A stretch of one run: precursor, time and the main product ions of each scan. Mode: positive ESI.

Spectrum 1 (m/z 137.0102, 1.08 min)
134.9807 (1349)
133.0262 (814)
128.0159 (1035)
127.0362 (1349)
125.0156 (814)
124.0242 (906)
123.9910 (1183)
121.0856 (832)
116.9674 (1072)
116.0041 (10000)
115.0044 (1091)
107.9957 (850)
106.9991 (4585)
106.0216 (832)
105.9766 (961)
104.0293 (814)
98.9954 (1091)
97.9935 (2681)

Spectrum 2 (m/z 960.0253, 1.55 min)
958.0850 (4368)
958.0000 (10000)
905.9789 (5401)
885.8529 (6091)
879.6634 (4942)
878.0352 (4599)
865.8428 (5058)
854.5325 (4137)
826.7020 (4021)
823.9579 (4137)
820.7225 (4137)
776.9758 (4137)
695.2105 (4599)
684.6994 (4711)
601.8760 (6438)
578.1353 (5748)
100.9994 (5058)

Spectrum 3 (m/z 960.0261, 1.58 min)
864.9714 (8885)
618.7476 (8444)
441.2768 (10000)
316.1349 (8221)
164.9188 (7775)

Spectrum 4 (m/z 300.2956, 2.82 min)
297.7123 (6261)
275.2584 (4747)
265.1192 (5352)
263.7306 (6768)
248.0809 (5253)
244.1755 (5352)
235.1316 (4648)
232.0568 (4849)
215.0652 (4747)
209.1465 (6668)
205.1494 (5655)
203.0202 (4648)
192.0883 (6366)
171.0513 (5151)
169.1232 (5457)
162.9692 (5253)
140.1434 (10000)
96.9335 (5760)

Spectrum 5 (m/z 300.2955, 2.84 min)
292.2645 (7541)
291.1260 (7541)
263.7342 (8417)
263.1625 (8773)
263.0851 (7541)
257.1543 (7716)
240.9925 (7366)
236.9965 (8417)
236.0417 (8949)
224.1232 (9124)
222.9451 (9299)
206.0824 (7716)
186.1339 (7541)
162.9770 (7716)
148.0526 (7541)
137.1313 (10000)
120.1002 (7366)
97.0628 (9299)

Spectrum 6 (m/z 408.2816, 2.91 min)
392.3083 (565)
391.2531 (3066)
390.2453 (10000)
388.2255 (856)
376.1994 (515)
374.2319 (806)
373.2376 (956)
372.2354 (6108)
371.2179 (607)
370.2236 (515)
348.1919 (532)
329.1788 (906)
327.1580 (482)
300.2068 (482)
292.1932 (557)
284.1169 (549)
178.0716 (507)
142.0496 (499)

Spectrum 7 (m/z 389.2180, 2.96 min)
387.1765 (7456)
376.2382 (2594)
374.2093 (10000)
355.1515 (2648)
330.2138 (2865)
321.7888 (2703)
313.1310 (2973)
309.1695 (2648)
273.1169 (2918)
271.1277 (2703)
257.0716 (2540)
225.0598 (2540)
214.9953 (2648)
153.0554 (3514)
151.0605 (2810)
149.0237 (4539)
148.0527 (3728)
105.0733 (2648)

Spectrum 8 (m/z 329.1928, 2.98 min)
327.2071 (8731)
327.1356 (9239)
313.2157 (6073)
307.1562 (6581)
296.0841 (6962)
290.1399 (7215)
287.0091 (6962)
286.2747 (10000)
276.1641 (7970)
267.0638 (6581)
246.0825 (6454)
239.1491 (5947)
237.1317 (6835)
211.1468 (6073)
185.1257 (6962)
172.0759 (8477)
154.9991 (7215)
99.9264 (6962)

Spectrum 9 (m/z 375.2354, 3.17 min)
373.1995 (10000)
358.2158 (3046)
357.2066 (1975)
355.1996 (2100)
346.1101 (2141)
345.2000 (2470)
318.8663 (2141)
314.3696 (2264)
307.7332 (1935)
291.1310 (2141)
288.8911 (1935)
257.1206 (1894)
247.1335 (3170)
232.1035 (2100)
187.0755 (1975)
161.0883 (2100)
154.0251 (1975)
107.0493 (2593)

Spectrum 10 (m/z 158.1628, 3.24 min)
146.0050 (3402)
139.0613 (3265)
135.9834 (2925)
134.9828 (3197)
133.0272 (3470)
124.0229 (3062)
117.0027 (2654)
116.9769 (2381)
116.0074 (10000)
110.0075 (2994)
106.9990 (9251)
102.0996 (7416)
99.9886 (3810)
98.9902 (3402)
97.9968 (2994)

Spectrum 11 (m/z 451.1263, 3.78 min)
449.2577 (10000)
433.8479 (5367)
429.0410 (6097)
417.1469 (5367)
399.7226 (5485)
386.0954 (5122)
382.2147 (5000)
374.1696 (5000)
351.4311 (4878)
333.1503 (5000)
331.0941 (6949)
278.8964 (4878)
200.1167 (6949)
188.1163 (7072)
183.1184 (7684)
163.0717 (4755)
149.0184 (5122)
127.0750 (6705)

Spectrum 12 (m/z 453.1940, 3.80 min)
451.0986 (10000)
451.0630 (7089)
441.2948 (5821)
433.2184 (5821)
417.1714 (6581)
400.6742 (5950)
377.1742 (6458)
317.7016 (5821)
315.1742 (7598)
288.0999 (6709)
271.0991 (6961)
251.0747 (5821)
200.0521 (5444)
188.9525 (5444)
157.1050 (9240)
151.1149 (5444)
131.0856 (6581)
117.0714 (5318)

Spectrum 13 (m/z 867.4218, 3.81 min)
738.8478 (461)
506.2694 (450)
457.2607 (491)
457.1700 (481)
456.1759 (655)
456.0764 (481)
455.1631 (1238)
454.1697 (1709)
453.1639 (10000)
438.1974 (665)
437.1884 (1781)
352.0582 (532)
327.8760 (461)
311.2651 (471)
226.9482 (430)

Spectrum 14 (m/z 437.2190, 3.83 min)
435.2755 (10000)
434.1884 (2097)
405.1840 (2298)
404.1753 (1654)
367.1707 (2540)
326.9688 (1654)
325.1830 (1694)
297.2127 (1815)
295.1648 (1815)
271.8829 (1613)
268.9673 (1775)
225.0757 (1694)
197.0834 (1936)
187.1108 (2057)
180.0577 (3749)
151.0734 (1976)
145.0857 (1694)
144.0795 (2218)

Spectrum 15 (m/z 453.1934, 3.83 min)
451.0966 (10000)
418.2047 (4937)
414.2019 (4937)
411.1903 (4692)
400.0334 (6542)
395.1966 (4937)
376.2398 (5801)
348.3050 (4692)
318.9302 (4937)
247.0614 (4444)
207.1418 (5061)
200.9680 (4692)
193.0585 (4444)
188.0374 (5061)
187.1434 (5801)
176.9236 (5556)
164.0721 (6173)
136.0739 (7037)

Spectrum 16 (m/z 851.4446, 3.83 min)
808.0021 (784)
771.7244 (445)
762.9711 (445)
676.9816 (773)
560.3584 (539)
494.8239 (562)
473.2162 (597)
440.1956 (445)
439.1965 (1066)
438.1944 (2974)
437.1925 (10000)
433.2477 (468)
391.6640 (515)
329.9296 (445)
325.1435 (656)
320.2927 (621)
313.0302 (445)
215.1421 (468)

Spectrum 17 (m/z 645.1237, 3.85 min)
611.1058 (1350)
610.1096 (1397)
609.1091 (2848)
566.1232 (472)
565.1174 (979)
540.0620 (574)
495.0842 (634)
480.1313 (405)
414.0992 (445)
413.0819 (500)
412.0759 (3211)
411.0809 (1761)
410.0794 (10000)
366.0867 (648)
223.0206 (506)
222.0204 (1397)

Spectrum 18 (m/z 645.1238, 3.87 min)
612.1077 (1103)
611.1068 (2205)
610.1097 (1401)
609.1099 (3890)
567.1052 (745)
495.0750 (1014)
413.0891 (745)
412.8626 (730)
412.0781 (3264)
411.0824 (1565)
410.0790 (10000)
368.0824 (1416)
367.0877 (775)
366.0795 (1103)
331.1452 (760)
222.0185 (4693)
171.0236 (790)
158.9688 (1117)

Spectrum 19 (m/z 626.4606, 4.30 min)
624.4500 (10000)
615.8524 (7099)
591.2492 (7420)
585.0432 (7420)
550.9255 (7099)
548.3130 (9358)
540.2030 (9519)
509.8084 (7099)
424.9623 (6939)
350.9035 (7745)
344.8781 (7585)
341.1632 (7420)
323.1086 (7099)
266.8729 (6778)
249.1614 (7745)
182.0258 (8552)
170.0784 (7585)
107.9674 (7099)

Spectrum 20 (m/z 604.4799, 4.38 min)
587.4807 (585)
587.4190 (1442)
558.3341 (599)
483.0404 (571)
475.3273 (1415)
474.3284 (3633)
363.2534 (707)
362.2500 (2205)
361.2470 (4094)
250.1747 (585)
249.1683 (2245)
248.1632 (10000)
239.1098 (776)
220.1688 (3157)
195.9974 (640)
155.0897 (803)
135.0798 (3618)
96.0562 (571)

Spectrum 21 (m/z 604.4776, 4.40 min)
587.4128 (1053)
499.0775 (642)
475.3366 (1653)
474.3307 (2759)
447.0442 (611)
362.2506 (2252)
361.2477 (4304)
249.1685 (1168)
248.1631 (10000)
227.1760 (652)
221.1712 (821)
220.1688 (3210)
196.1340 (927)
193.1800 (537)
178.1191 (526)
135.0803 (1895)
107.0858 (1432)
89.1184 (516)

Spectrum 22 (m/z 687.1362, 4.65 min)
653.1129 (3463)
652.1178 (5786)
651.1197 (9011)
607.1249 (2401)
521.8661 (1850)
501.8423 (1810)
452.0917 (5193)
412.0757 (5311)
411.0902 (3896)
410.0789 (10000)
367.1019 (2047)
318.0813 (2007)
317.1805 (1928)
265.0291 (2047)
264.0323 (6888)
226.9543 (1928)
152.0508 (1850)
107.0513 (1810)

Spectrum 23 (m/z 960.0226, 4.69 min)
957.7255 (8000)
928.0064 (5538)
920.8068 (6152)
906.0245 (5538)
865.6297 (5848)
808.0285 (5693)
790.0292 (7228)
709.3192 (6924)
705.3870 (8000)
670.2365 (7538)
669.1345 (5383)
629.4473 (10000)
628.4454 (5538)
607.0153 (5538)
473.1684 (5693)
384.1392 (6000)
375.2368 (7228)
236.9210 (6000)

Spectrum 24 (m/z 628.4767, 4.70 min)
626.4217 (6597)
584.7833 (4332)
553.3288 (5053)
538.5023 (4226)
522.4299 (5672)
521.1118 (4332)
504.8378 (4226)
497.3412 (4226)
420.8211 (5465)
399.2217 (4951)
379.2689 (10000)
342.2041 (4226)
323.2123 (4951)
288.9300 (6084)
220.9421 (5465)
209.1513 (4743)
181.1650 (4535)
142.0845 (4434)

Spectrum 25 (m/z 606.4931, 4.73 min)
590.4402 (661)
589.4343 (450)
477.3476 (1599)
476.3459 (2693)
364.2668 (1960)
363.2632 (5469)
251.1837 (2588)
250.1805 (10000)
223.1900 (466)
222.1873 (1771)
143.0908 (422)
109.1013 (583)

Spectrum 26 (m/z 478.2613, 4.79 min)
476.3497 (10000)
476.2811 (1160)
459.7212 (1346)
424.1789 (1113)
410.1818 (1252)
401.7303 (1739)
396.6969 (1391)
364.2722 (1879)
363.2653 (2017)
360.1389 (1230)
322.7051 (1763)
308.2182 (1230)
251.1819 (1206)
250.1786 (8093)
222.1838 (3086)
187.0480 (1531)
165.0547 (1206)
95.0894 (1182)

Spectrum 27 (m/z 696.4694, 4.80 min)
693.0684 (1107)
650.4054 (935)
645.7819 (744)
645.4179 (764)
630.4669 (1278)
629.4399 (5610)
628.4424 (10000)
627.7856 (897)
562.8147 (859)
449.1251 (859)
435.2750 (974)
426.8059 (782)
413.2585 (782)
323.2014 (974)
316.1524 (820)
223.1867 (1050)
201.0919 (954)
144.0779 (878)

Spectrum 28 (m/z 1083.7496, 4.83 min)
630.4482 (754)
629.4443 (4260)
628.4401 (10000)
481.2326 (447)
480.2300 (1945)
479.2341 (3406)
478.2328 (5962)

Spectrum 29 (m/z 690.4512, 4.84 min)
688.0956 (1217)
687.0964 (1479)
651.1244 (2153)
646.4073 (1873)
645.4060 (3708)
644.4073 (10000)
608.1330 (1105)
606.1718 (1180)
602.4443 (1011)
545.3304 (1030)
531.3255 (917)
412.0746 (955)
411.0795 (880)
410.0814 (2454)
337.1319 (880)
322.7006 (1011)
264.0308 (4290)
149.0961 (880)

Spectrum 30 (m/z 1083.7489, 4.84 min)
630.4457 (1118)
629.4406 (3455)
628.4393 (10000)
481.2358 (703)
480.2307 (2159)
479.2352 (1172)
478.2326 (4885)

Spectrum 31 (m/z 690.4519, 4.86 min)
687.0961 (940)
651.1208 (1702)
646.4182 (922)
645.4055 (2517)
644.4090 (10000)
629.4337 (1702)
600.8527 (1277)
488.3096 (1117)
482.5765 (1064)
450.2747 (1454)
412.0799 (922)
410.0772 (2411)
386.7365 (993)
353.8148 (886)
337.8884 (886)
284.1513 (1241)
264.0274 (922)
226.9539 (869)

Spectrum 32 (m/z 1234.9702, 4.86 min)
631.4467 (593)
630.4432 (1495)
629.4423 (5332)
628.4390 (10000)
546.9244 (414)

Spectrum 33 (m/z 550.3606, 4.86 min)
548.3820 (982)
527.4852 (1062)
515.7781 (882)
506.1703 (902)
480.2349 (1223)
479.2382 (1202)
466.1900 (902)
429.8819 (882)
346.8537 (1022)
331.7169 (1102)
325.2218 (922)
323.7088 (962)
323.2081 (2124)
322.7062 (10000)
313.1880 (962)
266.1643 (1102)
232.9344 (1243)
144.9270 (922)

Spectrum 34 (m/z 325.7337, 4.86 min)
323.7097 (3860)
323.2062 (10000)
322.7046 (2966)
303.6826 (824)
280.1570 (1016)
277.1641 (851)
273.1767 (824)
266.1524 (961)
261.1465 (783)
219.1265 (701)
216.1030 (701)
212.0271 (948)
196.1059 (673)
196.0752 (811)
180.1216 (659)
170.1577 (742)
152.0407 (646)
142.0523 (728)

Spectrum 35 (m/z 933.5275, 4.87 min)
481.2322 (1542)
480.2307 (4905)
479.2350 (3521)
478.2324 (10000)

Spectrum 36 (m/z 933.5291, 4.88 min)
481.2309 (552)
480.2314 (2878)
479.2338 (3303)
478.2324 (10000)

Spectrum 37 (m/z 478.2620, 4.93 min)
476.3456 (10000)
428.1963 (3594)
363.2649 (3731)
251.1817 (3272)
250.1807 (8755)

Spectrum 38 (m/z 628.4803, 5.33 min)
625.3975 (9468)
583.0814 (7016)
567.2285 (8943)
563.1129 (8240)
546.7676 (6664)
528.4833 (6313)
483.8858 (7544)
455.3084 (6664)
419.2641 (6313)
414.2715 (6664)
402.9488 (6313)
322.7020 (10000)
298.1579 (6664)
288.9146 (6842)
268.9586 (7367)
243.1032 (7367)
213.1299 (6842)
135.0510 (6664)

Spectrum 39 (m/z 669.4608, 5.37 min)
667.4077 (10000)
667.3329 (6620)
667.0720 (7207)
666.5941 (8091)
666.3989 (6620)
617.2113 (7062)
604.8652 (6178)
487.2929 (6327)
371.2167 (8534)
371.1554 (8534)
333.1407 (7505)
317.9085 (6471)
313.1790 (7505)
280.9352 (7649)
243.1249 (7505)
234.1098 (8091)
158.9650 (6471)
135.0788 (6913)

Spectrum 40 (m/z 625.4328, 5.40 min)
577.0427 (9667)
549.7961 (7971)
539.1031 (7289)
538.0687 (6952)
528.3049 (7122)
524.2831 (7289)
486.8580 (8311)
467.1199 (7800)
391.2002 (10000)
354.2993 (7289)
270.9759 (6782)
250.1812 (7289)
232.0621 (9156)
223.1078 (8311)
218.1277 (8141)
200.9550 (9667)
167.0715 (6782)
156.0729 (6952)

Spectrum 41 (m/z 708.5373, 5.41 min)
706.4282 (8333)
644.7814 (7407)
644.4126 (8887)
642.4813 (7588)
626.8141 (7221)
625.4050 (8701)
609.2481 (8701)
563.2780 (8701)
424.9015 (7407)
372.1719 (8515)
338.2777 (7961)
300.9164 (7221)
277.2088 (8147)
264.9239 (7775)
243.1199 (10000)
240.8929 (7034)
226.9525 (6848)
155.0677 (10000)

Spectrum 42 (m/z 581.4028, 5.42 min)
579.3060 (7843)
561.4000 (8824)
525.7969 (7451)
511.2432 (8627)
510.0111 (8431)
453.8320 (7843)
444.0924 (8039)
432.9128 (9608)
375.1915 (9216)
362.8148 (10000)
347.1630 (7255)
338.2595 (9608)
287.1494 (8824)
243.1156 (8627)
231.1234 (6863)

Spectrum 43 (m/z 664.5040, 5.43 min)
645.1959 (6127)
634.8307 (6289)
583.3745 (6289)
568.8789 (10000)
547.0840 (6289)
497.1155 (7419)
478.9783 (6127)
463.2479 (6289)
461.9092 (6933)
412.1479 (6771)
349.1829 (8063)
341.1679 (6771)
288.9157 (8387)
274.0736 (7095)
218.0542 (6933)
205.0918 (5965)
135.0487 (7739)
95.0499 (7257)

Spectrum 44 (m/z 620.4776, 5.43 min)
604.2927 (1915)
603.4554 (2571)
573.8065 (2430)
556.5637 (2009)
555.1234 (2150)
535.3628 (2009)
490.3706 (2150)
460.8449 (2009)
448.8225 (2383)
424.8237 (1915)
416.8229 (3552)
364.2726 (3411)
363.2660 (3506)
251.1863 (2430)
250.1772 (10000)
222.1815 (4065)
193.1257 (1963)
109.1068 (1869)

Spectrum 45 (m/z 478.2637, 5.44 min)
476.3322 (10000)
476.2742 (7930)
452.9164 (7586)
451.2254 (7242)
434.0269 (6898)
432.3661 (7586)
409.0549 (8274)
376.8311 (8274)
361.1260 (6898)
334.8860 (6898)
316.8164 (6898)
308.1598 (6898)
277.0529 (7242)
260.2033 (8793)
255.9358 (6898)
158.9623 (7586)
145.0985 (7411)
99.0447 (7411)

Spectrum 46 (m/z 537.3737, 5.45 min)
528.4990 (10000)
509.9972 (5305)
498.4825 (4489)
489.4732 (4592)
475.1879 (4184)
449.3282 (4489)
429.1860 (4695)
404.7920 (4284)
400.6509 (4082)
391.2235 (4184)
386.2409 (4284)
342.9194 (6429)
317.9650 (4795)
314.6913 (4284)
252.8920 (5408)
247.0717 (4387)
186.0855 (4795)
173.1102 (4184)

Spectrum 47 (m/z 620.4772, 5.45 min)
603.4291 (4381)
589.6775 (4131)
557.3099 (5041)
518.5439 (3637)
490.3687 (4131)
476.3337 (3884)
431.1877 (3966)
396.2222 (3637)
377.2677 (5453)
364.2708 (6856)
363.2672 (4959)
362.7956 (3800)
351.8873 (4131)
349.1863 (4463)
265.0436 (3472)
251.1836 (6775)
250.1803 (10000)
59.0673 (4050)

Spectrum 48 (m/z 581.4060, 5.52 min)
579.0073 (7186)
565.2853 (6562)
469.2369 (7968)
465.0394 (7653)
431.0298 (8593)
377.0505 (7968)
370.1179 (7968)
362.9350 (7029)
357.7262 (7811)
331.1741 (9060)
312.9070 (10000)
269.0067 (7502)
246.1587 (7502)
218.0712 (7653)
171.0685 (6246)
169.8552 (6719)
152.8403 (6719)
139.0714 (7029)

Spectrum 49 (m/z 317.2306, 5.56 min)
315.2261 (10000)
315.1560 (2213)
314.3379 (2978)
309.7403 (4046)
294.1745 (2749)
287.9721 (3359)
241.0839 (2749)
228.9167 (2749)
214.9968 (2671)
214.7635 (3968)
207.1167 (2900)
101.0048 (2824)

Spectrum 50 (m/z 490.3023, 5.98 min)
467.1108 (4938)
460.8145 (4817)
452.1839 (6867)
442.0396 (5059)
424.1858 (10000)
420.1759 (4699)
419.1866 (5660)
406.9366 (5902)
406.1702 (5781)
401.1614 (7227)
381.2630 (6023)
373.9240 (5301)
365.1471 (5660)
344.9379 (5422)
312.8583 (5902)
288.9191 (4699)
242.9354 (6867)
220.9365 (6504)

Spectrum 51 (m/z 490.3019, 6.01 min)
488.2631 (5171)
457.8510 (5171)
454.2942 (5732)
442.1835 (4719)
441.0449 (5281)
420.1936 (4833)
403.1565 (7307)
401.1525 (4833)
365.2485 (5618)
312.8552 (6294)
308.1671 (4833)
295.8260 (5057)
292.8014 (4947)
288.9224 (10000)
272.3206 (4947)
237.7745 (5171)
230.1171 (5956)
145.0722 (5171)

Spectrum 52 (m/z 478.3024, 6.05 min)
464.3109 (7886)
443.2828 (7502)
436.7920 (9231)
420.2174 (8463)
409.0224 (7118)
403.8114 (8655)
371.1740 (7118)
365.2784 (7310)
351.2901 (7502)
350.8874 (8463)
348.0195 (9616)
331.3847 (7118)
311.2202 (10000)
200.9830 (7502)
197.9170 (7118)
183.1184 (8463)
175.8911 (7118)
123.0816 (7694)

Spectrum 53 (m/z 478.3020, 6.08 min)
475.3022 (10000)
464.2509 (5973)
461.3187 (9165)
449.0159 (6942)
442.2900 (9165)
441.2623 (8192)
435.9898 (7085)
414.3358 (6388)
385.1348 (6250)
352.3763 (6388)
347.2256 (5835)
325.8712 (5835)
321.8157 (5692)
258.1178 (5692)
252.1836 (5692)
216.0721 (7085)
176.1525 (6665)
150.0635 (6112)

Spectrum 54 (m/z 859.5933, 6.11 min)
855.4302 (6723)
776.3621 (7704)
762.0298 (7214)
749.1813 (10000)
737.8412 (7214)
727.1295 (7050)
602.9622 (7377)
481.3018 (5900)
441.3161 (5900)
411.8808 (6390)
401.1847 (6390)
401.1568 (8522)
371.1702 (7541)
370.9402 (6723)
340.1172 (7868)
243.1246 (7541)
226.9553 (5900)
132.9868 (7214)

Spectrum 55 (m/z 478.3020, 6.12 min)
442.2902 (10000)

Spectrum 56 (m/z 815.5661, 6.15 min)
813.4873 (1690)
812.4818 (3610)
756.0317 (1490)
733.0971 (1391)
702.3867 (1623)
694.8551 (1458)
562.3234 (1623)
536.2092 (1490)
480.2673 (1391)
472.8955 (1391)
450.9193 (1590)
423.9906 (1722)
325.9049 (1590)
207.0079 (1789)
189.1066 (1856)
185.0712 (2849)
184.1106 (1821)
184.0724 (10000)

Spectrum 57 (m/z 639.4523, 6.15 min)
620.3235 (8368)
561.1915 (8569)
528.8346 (8977)
513.2869 (8368)
511.7327 (8776)
498.9130 (8368)
495.8464 (7552)
492.2241 (8977)
455.5028 (7753)
385.2361 (7960)
372.1635 (9592)
371.1623 (7960)
362.2382 (10000)
352.7759 (7345)
324.2403 (8977)
226.9551 (7552)
209.1147 (9385)
174.9396 (8776)

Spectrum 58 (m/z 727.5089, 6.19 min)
710.3251 (6613)
709.9963 (7536)
691.0890 (9077)
662.8170 (6613)
652.2701 (6923)
630.2854 (10000)
609.7876 (7694)
486.2121 (6613)
452.2979 (6613)
381.4143 (9077)
371.1892 (6613)
299.1271 (7383)
293.1585 (8613)
292.1543 (8613)
273.1515 (7536)
174.9370 (7077)
153.0890 (6770)
133.9845 (6923)

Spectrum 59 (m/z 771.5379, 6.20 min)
769.6453 (5795)
767.5599 (7100)
750.9247 (5795)
683.8404 (6523)
655.2872 (5652)
606.2989 (5795)
602.3073 (5941)
580.3591 (5941)
550.7802 (5941)
425.1511 (6377)
394.8683 (5941)
388.2259 (6377)
331.1781 (7245)
273.1548 (5795)
243.9380 (6086)
226.9521 (10000)
179.0482 (6814)
158.9622 (5795)

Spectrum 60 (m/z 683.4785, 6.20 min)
633.0110 (8506)
610.7560 (7167)
599.8436 (6169)
598.7817 (6169)
590.3923 (6501)
470.7172 (7167)
460.7502 (8166)
427.2421 (5836)
377.1901 (6335)
375.0598 (7500)
373.1547 (10000)
365.1413 (6002)
270.9623 (7001)
262.1422 (5836)
239.1600 (6002)
215.0933 (7167)
180.1897 (5836)
133.1015 (6668)

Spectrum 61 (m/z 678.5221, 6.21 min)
661.4432 (6344)
648.7428 (8458)
631.4949 (7499)
613.5623 (7880)
535.3002 (7308)
533.8022 (7690)
496.8795 (8076)
432.8252 (6921)
354.8983 (6921)
354.2276 (8267)
353.3405 (6921)
329.9444 (6921)
292.1815 (10000)
281.0848 (9804)
261.2119 (8654)
241.1675 (7308)
133.1015 (9613)
107.9622 (8458)

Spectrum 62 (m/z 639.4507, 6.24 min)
625.8973 (5909)
625.2802 (7273)
578.5155 (6364)
568.3327 (7576)
553.2974 (9541)
548.1499 (6515)
530.7634 (6364)
438.8366 (8636)
438.7532 (8485)
372.1721 (5758)
350.8988 (6364)
336.6837 (5909)
331.1675 (5758)
283.1573 (10000)
232.0862 (6364)
230.1139 (7121)
229.1369 (6212)
183.0996 (6667)

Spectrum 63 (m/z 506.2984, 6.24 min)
481.4329 (3312)
481.2801 (3375)
472.9003 (2993)
453.2849 (3948)
436.2418 (3056)
434.2365 (4966)
426.3052 (5411)
426.2477 (3121)
383.2706 (3184)
344.8825 (3121)
223.1195 (3312)
192.1029 (10000)
164.1071 (5348)
164.0808 (3438)
161.0818 (3312)
134.1021 (2993)
110.0586 (3503)
105.0687 (3312)

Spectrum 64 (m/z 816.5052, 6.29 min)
814.6301 (4597)
813.4696 (1833)
759.4342 (1739)
754.5834 (1429)
741.4946 (1398)
740.7362 (1677)
735.7621 (1770)
721.7740 (1366)
686.4158 (1553)
576.3209 (1336)
478.2929 (4969)
477.6680 (1521)
401.2686 (1770)
390.1953 (1366)
360.1021 (1336)
226.9494 (2423)
186.0735 (1521)
184.0741 (10000)

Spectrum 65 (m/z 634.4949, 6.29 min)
618.4502 (4645)
617.5174 (6073)
610.1028 (6311)
592.4932 (5000)
589.9917 (4645)
573.2247 (6190)
528.9767 (5121)
491.2804 (5121)
425.0777 (4762)
417.1355 (6429)
396.8206 (5952)
371.1628 (10000)
242.8890 (5714)
235.1368 (5714)
171.0559 (5835)
167.1100 (6549)
163.1467 (5000)
103.0531 (5238)

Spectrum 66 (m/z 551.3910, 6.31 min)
534.0049 (4107)
530.0119 (2913)
527.4724 (3179)
527.3033 (2980)
519.0107 (3643)
506.2384 (3377)
495.5103 (3444)
484.7393 (2913)
469.9063 (2913)
469.8287 (3312)
466.2523 (4436)
465.2439 (10000)
353.2922 (3841)
227.9306 (3312)
226.1137 (3244)
218.0776 (2913)
200.1012 (3510)
166.9506 (3244)

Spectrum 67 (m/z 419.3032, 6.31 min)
417.3265 (6933)
417.2060 (6609)
416.3677 (6128)
410.4969 (7739)
400.8381 (6290)
365.1949 (7096)
364.3246 (6771)
319.0552 (8226)
311.2871 (7901)
298.1576 (6609)
293.1371 (10000)
287.1559 (8545)
285.1363 (8545)
246.1062 (7096)
220.1246 (6609)
143.0849 (7739)
140.1439 (7577)
121.0568 (6290)

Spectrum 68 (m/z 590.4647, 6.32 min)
588.3329 (2932)
573.3943 (10000)
403.2480 (2251)
393.1426 (2146)
389.8629 (2408)
359.2076 (2722)
331.1836 (2566)
319.1512 (2303)
311.1853 (2617)
292.9203 (2671)
291.2675 (2878)
287.1425 (2617)
271.0969 (2303)
257.1342 (2303)
247.2050 (3821)
163.1136 (2408)
133.0797 (2671)
127.0381 (2356)

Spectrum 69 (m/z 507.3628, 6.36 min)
505.2487 (10000)
504.3238 (4711)
504.2444 (8750)
499.4247 (5194)
467.2769 (5480)
453.1492 (5480)
435.2382 (9230)
422.2299 (8368)
421.7568 (5194)
421.2201 (6250)
381.1836 (4711)
364.1954 (4809)
353.9095 (5961)
345.1375 (4520)
310.9641 (5385)
282.8994 (4615)
164.1215 (4905)
142.0625 (7888)

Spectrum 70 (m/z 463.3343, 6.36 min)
461.2692 (5179)
447.9962 (6027)
437.1873 (5063)
420.1890 (10000)
409.0950 (5179)
337.1674 (9157)
306.8896 (4942)
281.1250 (6265)
258.9945 (4942)
226.9553 (6386)
222.1100 (6027)
217.1939 (5179)
216.0926 (4821)
188.0493 (5664)
156.0703 (9399)
143.0301 (4821)
132.9891 (5664)
127.0347 (6027)

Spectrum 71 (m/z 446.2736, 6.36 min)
444.2261 (8666)
428.2712 (6498)
379.8655 (6667)
367.1406 (6498)
339.1930 (7331)
315.8430 (7669)
289.1826 (7331)
288.9052 (9335)
284.1693 (6498)
275.2011 (6835)
259.1803 (6667)
229.0736 (10000)
183.0242 (7832)
162.9484 (7500)
137.0656 (6999)
135.9496 (8165)
128.9562 (7669)
94.8908 (8834)

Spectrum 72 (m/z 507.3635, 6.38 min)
505.3179 (3456)
505.2539 (5958)
504.2495 (10000)
468.2717 (2904)
467.2792 (2133)
425.8657 (1838)
421.2193 (3052)
398.2051 (1802)
381.1816 (2684)
271.1624 (2536)
260.1263 (1765)
243.1250 (1802)
233.2852 (1765)
193.1065 (2206)
184.1054 (2022)
171.0637 (4412)
127.0673 (1912)
113.0577 (1986)

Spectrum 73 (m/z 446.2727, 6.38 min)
428.4896 (7142)
427.2836 (7617)
410.3195 (6667)
405.1724 (10000)
388.1948 (7617)
385.1935 (7300)
383.1523 (8416)
351.1896 (8574)
276.7549 (7617)
256.0791 (7617)
250.1779 (7617)
201.9377 (6667)
191.1840 (7459)
175.1083 (9366)
173.0971 (8099)
170.0501 (6667)
149.1266 (7617)
135.0763 (6667)

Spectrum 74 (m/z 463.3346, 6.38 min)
461.2627 (7847)
460.2538 (10000)
458.1615 (1983)
436.6841 (2070)
434.1803 (2371)
377.1952 (2544)
337.1611 (4052)
311.1607 (1810)
304.8537 (2199)
285.0926 (2155)
281.2686 (1854)
243.1247 (1897)
232.0680 (2112)
199.0894 (2070)
194.0035 (2155)
140.0802 (2500)
135.0509 (1767)
111.0441 (2371)

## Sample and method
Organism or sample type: Cyanobacteria
MS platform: maXis
Study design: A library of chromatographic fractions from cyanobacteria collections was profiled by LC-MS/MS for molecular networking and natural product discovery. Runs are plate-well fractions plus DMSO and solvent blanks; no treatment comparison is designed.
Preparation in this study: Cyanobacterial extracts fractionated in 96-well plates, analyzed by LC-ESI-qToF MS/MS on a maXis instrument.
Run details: method: LC-ESI-qToF MS/MS, maXis
Project: Cyanobacteria
